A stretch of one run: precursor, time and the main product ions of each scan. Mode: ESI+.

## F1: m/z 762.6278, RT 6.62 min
m/z	rel_int
86.0982	3
125.0003	7
184.0730	100
185.0758	59
186.0778	34
497.3439	2
498.3467	2
760.1581	11

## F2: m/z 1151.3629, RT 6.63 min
m/z	rel_int
184.0743	7
599.5028	3
723.5088	3
748.5924	2
760.5827	90
761.5879	17
780.6014	3
781.5958	3
782.5618	100
783.5674	10
1151.3590	33

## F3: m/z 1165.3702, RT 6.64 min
m/z	rel_int
184.0720	13
599.5152	3
757.6319	2
760.5786	48
760.6014	9
760.6270	4
761.5858	32
762.5899	10
768.5658	5
768.5905	6
780.5901	4
782.5679	21
783.5792	29
783.6017	2
784.5443	2
784.5770	6
784.5911	2
785.5724	2
786.5958	29
786.6449	2
787.5977	10
788.5897	2
788.6155	2
798.6213	7
799.5609	3
802.5760	7
808.5683	12
809.5708	9
809.5989	7
810.5603	2
810.5993	38
810.6354	2
811.5986	3
834.6243	7
835.6318	3
1165.3629	100

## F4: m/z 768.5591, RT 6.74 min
m/z	rel_int
184.0735	36
627.5334	100

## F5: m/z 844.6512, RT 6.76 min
m/z	rel_int
184.0735	12
786.5991	100

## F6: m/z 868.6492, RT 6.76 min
m/z	rel_int
184.0731	11
810.5967	100
868.6478	26

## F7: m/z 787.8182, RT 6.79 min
m/z	rel_int
86.0987	5
125.0006	11
184.0730	100
184.8569	4
184.9624	6
185.0755	38
524.3699	2
525.3743	4
604.5359	3
785.0896	19

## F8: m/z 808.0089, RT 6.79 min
m/z	rel_int
184.0730	51
185.0756	6
603.5338	2
625.5113	6
749.5078	6
786.5992	80
787.6017	100
788.6005	48

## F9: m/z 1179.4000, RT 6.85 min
m/z	rel_int
184.0736	8
744.5770	7
749.5091	2
774.5867	6
774.6083	5
775.5911	9
775.6146	5
782.5709	2
786.6005	100
787.5740	3
787.6108	14
788.6151	7
794.5831	4
794.6152	4
795.6104	6
796.5799	4
797.6025	4
808.5848	10
809.5934	5
810.6071	6
812.6031	10
820.6223	4
831.6014	3
832.6377	4
834.6161	2

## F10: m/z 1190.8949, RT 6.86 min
m/z	rel_int
184.0714	12
625.5184	2
720.5894	3
721.5840	2
744.5801	5
749.4970	5
760.5837	3
761.5929	3
766.5622	3
774.5986	17
774.6417	4
775.6078	8
780.5664	4
782.5827	8
782.6301	2
783.5872	2
786.5967	100
787.6058	40
788.6000	6
794.5640	6
796.5613	6
796.5998	7
796.6367	3
808.5799	77
809.5869	49
809.6619	5
810.5897	8
811.5897	3
812.5943	6
820.6444	2
831.6215	2
832.6112	2
833.5899	4
834.5977	5
836.6171	5

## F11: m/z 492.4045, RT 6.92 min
m/z	rel_int
60.0853	2
100.1139	3
101.1124	3
102.1288	100
149.0254	7
251.0432	8
307.1056	11
363.1747	29
391.2763	4
397.0835	4
399.0623	4
419.2330	18
475.2741	8
475.2974	15
475.3085	21
492.4019	38

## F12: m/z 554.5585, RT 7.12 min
m/z	rel_int
252.2684	2
253.2719	4
264.2686	25
265.2719	39
266.2758	21
282.2795	3
283.2823	6
284.2852	3
506.5217	4
518.5204	13
534.5264	3
536.5306	100

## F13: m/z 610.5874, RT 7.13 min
m/z	rel_int
59.0628	12
264.2576	1
264.2692	1
311.2560	2
312.2614	4
313.2632	2
337.2761	1
338.2751	4
339.2819	4
369.3457	1
534.5255	2
552.5334	1
573.4794	1
575.4893	18
592.5613	1
593.5052	5
610.5880	100

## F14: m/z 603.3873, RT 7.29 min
m/z	rel_int
59.0609	4
88.1139	100
89.1115	6
89.1189	26
585.5718	24
585.6077	8

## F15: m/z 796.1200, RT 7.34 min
m/z	rel_int
146.9814	3
184.0736	30
572.5854	5
590.5825	4
612.5647	81
613.5744	30
655.5630	55
736.5577	100
737.5643	65
794.0804	6
794.1377	2

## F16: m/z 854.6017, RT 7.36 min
m/z	rel_int
184.0733	26
219.1737	11
385.2752	8
464.3394	4
470.3415	4
670.6080	6
671.6100	44
794.6136	7
795.5101	4
795.6011	74
796.6179	100
798.6252	5
824.6027	6
836.6266	4
851.9497	4
854.6000	98

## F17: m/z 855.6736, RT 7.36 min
m/z	rel_int
184.0732	5
612.5552	2
672.6181	4
736.5535	6
738.6240	2
795.5201	1
795.6327	44
796.6120	7
797.6195	12
803.6156	1
855.6699	100

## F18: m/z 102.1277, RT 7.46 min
m/z	rel_int
57.0746	1
58.0683	3
60.0483	52
60.0845	38
74.0994	2
102.1293	100

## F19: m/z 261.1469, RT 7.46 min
m/z	rel_int
88.1139	9
98.9766	100
99.9787	8
140.0019	31
141.0042	44
158.9954	6
159.0305	33
159.0779	8
159.9995	15
160.0378	23
174.1141	16
201.0233	9
201.0563	4

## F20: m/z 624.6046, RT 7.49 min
m/z	rel_int
59.0637	35
88.1139	11
236.2325	23
327.2858	20
337.2834	21
369.3495	24
379.2778	22
413.2820	30
576.5823	27
588.5683	45
589.5005	100
589.5326	27
606.5739	61
606.5908	18

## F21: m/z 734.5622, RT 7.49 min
m/z	rel_int
184.0726	6
283.2627	3
311.2923	1
369.3490	3
385.0057	2
521.3953	1
593.5500	60
609.2640	3
616.1718	7
674.2167	2
734.5646	100

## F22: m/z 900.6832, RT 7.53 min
m/z	rel_int
184.0732	10
799.6655	3
813.6784	11
842.6509	3
900.6794	100

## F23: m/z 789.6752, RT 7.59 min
m/z	rel_int
124.9996	1
184.0728	31
185.0759	13
186.0773	5
771.6603	3
787.1489	1
789.6694	100

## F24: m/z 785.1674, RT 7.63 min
m/z	rel_int
184.0736	100
644.5866	24

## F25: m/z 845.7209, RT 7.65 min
m/z	rel_int
184.0732	16
787.6659	100
845.7165	21

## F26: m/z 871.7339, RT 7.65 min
m/z	rel_int
184.0733	13
813.6827	100
871.7327	22

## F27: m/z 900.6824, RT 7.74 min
m/z	rel_int
184.0735	12
813.6819	55
841.5970	4
842.6617	4
900.6783	100

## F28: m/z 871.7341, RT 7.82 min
m/z	rel_int
184.0729	13
604.6025	2
766.6535	4
784.6703	2
811.6660	4
813.6822	100
871.7360	48

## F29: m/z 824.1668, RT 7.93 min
m/z	rel_int
640.5964	71
641.5995	41
764.5904	100
765.5933	97
824.1625	23

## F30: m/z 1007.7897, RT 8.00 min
m/z	rel_int
413.2664	57
414.2724	2
616.5583	11
617.5103	100
837.6797	3
947.6390	3
1007.7905	77

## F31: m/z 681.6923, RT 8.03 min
m/z	rel_int
59.0635	21
60.0672	5
60.0820	3
88.1129	10
439.1910	2
495.2560	4
495.2798	3
496.2559	9
496.2814	5
551.3159	4
552.3305	21
576.5790	8
591.3790	3
604.5334	2
607.4067	2
608.3665	4
608.3933	13
621.2860	5
663.5729	3
664.4565	100
681.6940	23

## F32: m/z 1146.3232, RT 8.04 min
m/z	rel_int
221.0767	1
221.0883	1
281.0545	2
341.0033	1
341.0186	2
355.0688	12
371.0995	10
371.1198	2
429.0890	11
445.1182	10
445.1472	1
503.1070	6
519.1391	1
577.1334	1
643.5227	1
651.1129	1
799.2119	1
836.1805	1
1111.2534	3
1111.2798	1
1111.3000	6
1142.6862	2
1146.3223	100

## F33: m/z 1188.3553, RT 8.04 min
m/z	rel_int
59.0659	3
643.5324	3
878.1706	3
1188.3517	100

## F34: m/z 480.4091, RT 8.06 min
m/z	rel_int
88.0830	5
88.1132	100
89.1162	38
90.1185	4
463.3713	3

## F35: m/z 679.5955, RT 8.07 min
m/z	rel_int
59.0634	55
60.0682	1
88.1117	2
102.1296	2
184.0744	2
262.2495	7
369.3481	2
379.2854	3
380.2766	1
381.3033	2
578.5928	4
580.5834	2
581.5356	2
584.5807	5
602.5210	3
602.5826	14
603.5875	5
620.5865	10
677.5084	2
679.5977	100

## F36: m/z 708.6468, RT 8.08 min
m/z	rel_int
59.0649	2
88.0765	3
88.1125	100
89.1140	4
262.2515	3
263.2435	3
585.5857	3
591.5890	2
593.5253	7
603.5775	29
621.5892	28
663.4763	3
667.2358	8
691.4824	12
706.4641	4

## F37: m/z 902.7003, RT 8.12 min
m/z	rel_int
184.0734	12
815.6989	56
843.6165	6
902.6943	100

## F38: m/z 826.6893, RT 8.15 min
m/z	rel_int
184.0738	21
654.6120	8
778.6032	20
779.6078	2
815.6940	100
816.7078	7

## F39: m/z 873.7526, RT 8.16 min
m/z	rel_int
184.0731	13
815.6972	100
873.7453	23

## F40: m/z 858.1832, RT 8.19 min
m/z	rel_int
184.0723	20
185.0758	5
186.0841	2
385.2736	6
474.3745	2
654.6041	12
654.6242	4
655.6094	3
656.6170	6
717.6198	2
763.4614	3
763.4943	2
778.5739	3
778.6146	16
779.5939	10
780.6240	4
792.5646	5
793.5677	3
798.5459	5
799.6186	2
815.5842	4
815.6957	53
815.7549	3
818.5972	5
819.5881	3
837.6783	100
838.6842	30
839.6812	8
840.6561	4
840.6863	4
841.5751	5
841.6163	5
852.6683	6
852.6965	3

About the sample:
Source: Homo sapiens
Sample: method: reversed-phase LC-MS, positive mode, QTOF; material: plasma; treatment: rest; clinical group: scleroderma, high risk, borderline pulmonary pressures
Study: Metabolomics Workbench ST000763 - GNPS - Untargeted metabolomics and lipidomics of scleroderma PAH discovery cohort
